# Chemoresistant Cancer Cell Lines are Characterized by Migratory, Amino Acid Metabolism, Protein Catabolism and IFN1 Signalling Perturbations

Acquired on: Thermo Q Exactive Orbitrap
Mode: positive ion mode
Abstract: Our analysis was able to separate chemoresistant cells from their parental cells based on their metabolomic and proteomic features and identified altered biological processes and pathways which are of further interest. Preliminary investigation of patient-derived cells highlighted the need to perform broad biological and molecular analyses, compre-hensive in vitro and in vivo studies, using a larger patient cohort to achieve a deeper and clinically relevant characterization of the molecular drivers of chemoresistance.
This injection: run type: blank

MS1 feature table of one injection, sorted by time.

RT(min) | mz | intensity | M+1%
23.46 | 212.1479 | 9.6e4 | -
23.46 | 229.1550 | 8.4e4 | -
23.46 | 115.0866 | 7.0e4 | -
23.47 | 608.3859 | 8.4e4 | -
23.47 | 111.0918 | 7.5e4 | -
23.49 | 258.1544 | 8.6e4 | -
23.50 | 709.9319 | 1.6e5 | -
23.50 | 146.9595 | 1.4e5 | -
23.50 | 373.1210 | 8.6e4 | -
23.50 | 383.2173 | 7.2e4 | -
23.52 | 144.9596 | 2.9e5 | -
23.52 | 212.0181 | 1.0e5 | -
23.52 | 199.9899 | 8.4e4 | -
23.52 | 130.1591 | 7.6e4 | -
23.53 | 349.7663 | 1.1e5 | -
23.55 | 145.0010 | 4.5e5 | -
23.55 | 212.0559 | 2.4e5 | -
23.55 | 146.9996 | 2.2e5 | -
23.55 | 100.1122 | 1.4e5 | -
23.55 | 351.2504 | 7.7e4 | -
23.57 | 185.1175 | 8.0e4 | -
23.58 | 104.0708 | 4.5e5 | -
23.58 | 145.0279 | 1.9e5 | -
23.58 | 212.1764 | 1.7e5 | -
23.58 | 621.3185 | 1.3e5 | -
23.58 | 298.8479 | 1.1e5 | -
23.58 | 219.8991 | 1.1e5 | -
23.58 | 211.9036 | 9.5e4 | -
23.58 | 147.0271 | 9.2e4 | -
23.60 | 204.1231 | 9.1e4 | -
23.60 | 186.1492 | 7.7e4 | -
23.61 | 618.0728 | 1.6e5 | -
23.61 | 129.0659 | 9.5e4 | -
23.61 | 103.9506 | 7.4e4 | -
23.61 | 158.0969 | 7.3e4 | -
23.63 | 157.0284 | 1.0e5 | -
23.63 | 297.9167 | 8.9e4 | -
23.63 | 167.1065 | 7.1e4 | -
23.64 | 285.8167 | 9.3e4 | -
23.64 | 263.1466 | 7.2e4 | -
